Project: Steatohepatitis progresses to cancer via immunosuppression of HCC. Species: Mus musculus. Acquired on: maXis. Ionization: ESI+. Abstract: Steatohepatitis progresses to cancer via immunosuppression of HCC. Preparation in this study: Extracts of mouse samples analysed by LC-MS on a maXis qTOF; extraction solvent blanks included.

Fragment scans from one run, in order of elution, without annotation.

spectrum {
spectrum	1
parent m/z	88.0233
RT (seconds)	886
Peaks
#1 86.009 : 100
}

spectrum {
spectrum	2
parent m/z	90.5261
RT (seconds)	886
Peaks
#1 78.000 : 12
#2 79.016 : 16
#3 79.889 : 2
#4 79.995 : 7
#5 86.978 : 6
#6 87.005 : 100
#7 88.006 : 34
#8 88.022 : 23
#9 89.001 : 8
}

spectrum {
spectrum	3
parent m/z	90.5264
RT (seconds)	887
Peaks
#1 77.997 : 3
#2 79.018 : 7
#3 82.948 : 3
#4 82.999 : 3
#5 87.004 : 100
#6 87.078 : 3
#7 88.004 : 16
#8 88.023 : 10
#9 89.002 : 6
}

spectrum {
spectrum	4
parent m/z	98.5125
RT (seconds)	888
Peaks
#1 82.997 : 4
#2 83.973 : 4
#3 86.004 : 4
#4 86.970 : 4
#5 87.004 : 89
#6 88.005 : 3
#7 88.025 : 6
#8 90.947 : 5
#9 95.011 : 12
#10 96.009 : 100
#11 97.008 : 13
}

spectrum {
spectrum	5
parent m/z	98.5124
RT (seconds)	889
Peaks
#1 77.001 : 3
#2 78.000 : 3
#3 86.006 : 17
#4 87.004 : 100
#5 88.006 : 3
#6 90.948 : 4
#7 92.000 : 3
#8 94.893 : 3
#9 95.012 : 10
#10 96.009 : 70
#11 96.053 : 2
#12 97.009 : 16
}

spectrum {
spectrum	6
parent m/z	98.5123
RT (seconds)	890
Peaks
#1 77.996 : 4
#2 82.999 : 3
#3 86.008 : 8
#4 87.004 : 100
#5 90.947 : 5
#6 95.011 : 9
#7 96.009 : 69
#8 97.009 : 6
}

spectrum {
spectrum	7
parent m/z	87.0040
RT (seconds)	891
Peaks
#1 75.010 : 31
#2 84.015 : 100
#3 87.003 : 39
}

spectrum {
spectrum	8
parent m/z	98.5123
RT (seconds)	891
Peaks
#1 77.999 : 6
#2 82.997 : 2
#3 86.007 : 13
#4 87.004 : 99
#5 90.008 : 6
#6 90.948 : 7
#7 95.013 : 8
#8 96.010 : 100
#9 96.065 : 2
#10 97.010 : 11
}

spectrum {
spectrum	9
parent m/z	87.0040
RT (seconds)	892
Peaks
#1 80.011 : 57
#2 82.979 : 30
#3 84.016 : 100
#4 87.003 : 60
}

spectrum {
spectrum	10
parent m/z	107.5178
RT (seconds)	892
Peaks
#1 77.000 : 5
#2 82.979 : 6
#3 84.015 : 5
#4 86.007 : 28
#5 87.004 : 6
#6 93.021 : 100
#7 94.024 : 5
#8 94.992 : 7
#9 95.013 : 11
#10 96.007 : 5
#11 102.029 : 8
#12 104.008 : 3
#13 104.016 : 5
#14 104.037 : 6
#15 105.031 : 7
}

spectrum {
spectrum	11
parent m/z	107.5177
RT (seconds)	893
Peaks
#1 75.008 : 14
#2 77.004 : 9
#3 84.015 : 9
#4 86.005 : 42
#5 87.001 : 8
#6 90.901 : 4
#7 90.945 : 5
#8 93.020 : 100
#9 94.877 : 4
#10 95.014 : 22
#11 95.035 : 11
#12 98.016 : 8
}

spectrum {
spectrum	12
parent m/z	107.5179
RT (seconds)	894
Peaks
#1 75.007 : 6
#2 84.015 : 18
#3 85.960 : 3
#4 86.007 : 66
#5 86.974 : 7
#6 87.003 : 10
#7 90.907 : 7
#8 93.021 : 100
#9 93.041 : 3
#10 95.012 : 14
#11 96.006 : 6
#12 98.013 : 7
#13 102.028 : 13
#14 103.891 : 4
#15 104.019 : 13
#16 104.037 : 13
#17 104.858 : 3
}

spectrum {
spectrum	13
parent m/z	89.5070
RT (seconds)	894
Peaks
#1 77.999 : 9
#2 82.998 : 2
#3 86.005 : 6
#4 87.004 : 100
}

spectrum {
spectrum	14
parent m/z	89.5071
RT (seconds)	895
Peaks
#1 77.998 : 9
#2 86.007 : 10
#3 87.004 : 100
}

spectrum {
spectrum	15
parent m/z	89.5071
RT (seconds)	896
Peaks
#1 77.998 : 8
#2 86.007 : 12
#3 87.004 : 100
}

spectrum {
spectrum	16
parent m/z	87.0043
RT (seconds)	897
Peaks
#1 74.939 : 2
#2 77.999 : 8
#3 78.996 : 3
#4 84.961 : 8
#5 85.049 : 3
#6 87.004 : 100
}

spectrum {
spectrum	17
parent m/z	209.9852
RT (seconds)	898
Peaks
#1 82.053 : 10
#2 83.078 : 10
#3 83.938 : 9
#4 84.960 : 100
#5 85.963 : 8
#6 86.099 : 12
#7 95.086 : 10
#8 103.924 : 10
#9 108.959 : 12
#10 118.909 : 9
#11 123.116 : 10
#12 125.988 : 35
#13 126.104 : 14
#14 132.967 : 9
#15 135.124 : 14
#16 142.006 : 11
#17 143.998 : 43
#18 145.969 : 26
#19 146.906 : 12
#20 150.991 : 9
#21 162.022 : 17
#22 163.018 : 10
#23 166.947 : 12
#24 167.013 : 14
#25 167.057 : 8
#26 174.991 : 9
#27 175.110 : 13
#28 182.895 : 9
#29 182.916 : 12
#30 184.928 : 8
#31 186.938 : 16
#32 187.914 : 12
#33 187.991 : 10
#34 188.118 : 10
#35 198.901 : 10
#36 207.986 : 11
}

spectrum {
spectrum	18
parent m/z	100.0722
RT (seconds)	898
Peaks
#1 77.999 : 6
#2 82.998 : 4
#3 87.005 : 100
#4 90.948 : 7
#5 96.010 : 52
#6 97.010 : 8
#7 98.008 : 5
}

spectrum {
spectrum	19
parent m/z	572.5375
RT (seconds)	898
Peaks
#1 93.068 : 12
#2 226.026 : 10
#3 290.018 : 12
#4 298.096 : 13
#5 319.205 : 9
#6 349.862 : 15
#7 401.316 : 10
#8 441.215 : 9
#9 442.238 : 8
#10 445.144 : 15
#11 454.976 : 8
#12 462.136 : 15
#13 482.430 : 9
#14 486.205 : 9
#15 496.819 : 9
#16 499.053 : 11
#17 504.119 : 8
#18 508.399 : 9
#19 509.954 : 10
#20 525.780 : 12
#21 526.508 : 100
#22 527.017 : 27
#23 527.988 : 9
#24 528.148 : 11
#25 530.412 : 13
#26 531.199 : 11
#27 532.169 : 9
#28 533.658 : 11
#29 539.508 : 20
#30 540.500 : 11
#31 541.126 : 10
#32 543.499 : 25
#33 548.209 : 12
#34 551.987 : 10
#35 554.612 : 13
#36 568.133 : 9
}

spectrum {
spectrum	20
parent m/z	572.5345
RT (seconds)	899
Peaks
#1 113.965 : 10
#2 146.978 : 11
#3 162.981 : 10
#4 167.936 : 12
#5 211.002 : 10
#6 229.864 : 10
#7 246.929 : 12
#8 266.933 : 13
#9 319.190 : 10
#10 329.205 : 13
#11 332.934 : 10
#12 339.185 : 10
#13 345.191 : 12
#14 352.790 : 11
#15 353.179 : 12
#16 357.237 : 11
#17 359.952 : 10
#18 390.845 : 10
#19 391.704 : 10
#20 398.928 : 12
#21 403.047 : 11
#22 433.007 : 10
#23 453.951 : 14
#24 499.158 : 10
#25 526.505 : 100
#26 527.013 : 17
#27 527.346 : 13
#28 531.517 : 13
#29 535.477 : 15
#30 535.524 : 11
#31 539.992 : 10
#32 543.199 : 11
#33 544.009 : 11
#34 549.000 : 10
#35 549.950 : 10
#36 565.953 : 12
}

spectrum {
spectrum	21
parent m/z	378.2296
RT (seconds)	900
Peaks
#1 95.971 : 6
#2 97.065 : 6
#3 151.969 : 6
#4 165.002 : 9
#5 165.043 : 6
#6 166.044 : 6
#7 172.998 : 6
#8 173.026 : 6
#9 174.004 : 6
#10 175.128 : 6
#11 180.994 : 6
#12 193.063 : 6
#13 194.996 : 7
#14 200.041 : 6
#15 203.060 : 6
#16 268.873 : 7
#17 269.081 : 8
#18 293.342 : 8
#19 295.730 : 6
#20 311.184 : 8
#21 331.209 : 7
#22 333.155 : 14
#23 335.170 : 56
#24 336.159 : 12
#25 337.182 : 21
#26 339.221 : 11
#27 341.256 : 6
#28 349.146 : 10
#29 351.164 : 6
#30 353.177 : 8
#31 353.200 : 8
#32 353.983 : 7
#33 354.183 : 7
#34 355.162 : 8
#35 355.198 : 100
#36 356.195 : 12
}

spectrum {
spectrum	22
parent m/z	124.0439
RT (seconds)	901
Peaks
#1 77.038 : 11
#2 78.034 : 32
#3 80.049 : 23
#4 81.936 : 8
#5 83.060 : 26
#6 84.959 : 100
#7 85.962 : 11
#8 90.949 : 29
#9 96.045 : 19
#10 99.949 : 54
#11 100.033 : 7
#12 102.947 : 47
#13 104.011 : 13
#14 106.947 : 8
#15 107.951 : 13
#16 108.959 : 13
#17 112.018 : 13
#18 113.964 : 17
#19 115.963 : 6
#20 116.971 : 9
#21 117.960 : 38
#22 120.963 : 7
#23 122.074 : 9
}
